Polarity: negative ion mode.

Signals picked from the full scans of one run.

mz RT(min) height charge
700.712 0.78 1.2e2 -
784.676 0.78 1.1e2 -
196.946 0.78 7.9e1 -
952.600 0.78 7.7e1 -
296.879 0.79 1.4e3 -
380.840 0.79 1.1e3 -
548.763 0.79 9.0e2 -
464.802 0.79 8.5e2 -
632.724 0.79 6.9e2 -
800.646 0.79 5.9e2 -
634.721 0.79 4.1e2 -
550.762 0.79 4.0e2 -
466.800 0.79 3.7e2 -
298.881 0.79 3.6e2 -
382.842 0.79 3.6e2 -
886.610 0.79 3.3e2 -
968.570 0.79 3.1e2 -
1138.499 0.79 2.7e2 -
1052.532 0.79 2.6e2 -
112.985 0.79 2.3e2 -
1558.313 0.79 1.4e2 -
448.828 0.79 1.2e2 -
552.763 0.79 9.8e1 -
1472.341 0.79 9.8e1 -
1307.420 0.79 8.9e1 -
1180.493 0.79 8.4e1 -
128.956 0.79 2.6e3 -
212.920 0.79 5.2e2 -
638.683 0.79 3.7e2 -
974.533 0.79 2.9e2 -
130.958 0.79 2.8e2 -
424.987 0.80 3.0e2 -
508.949 0.80 1.9e2 -
676.876 0.80 1.8e2 -
844.793 0.80 1.4e2 -
928.762 0.80 1.3e2 -
766.789 0.80 8.8e1 -
706.662 0.80 7.8e1 -
131.080 0.81 3.1e2 -
173.101 0.82 9.3e2 -
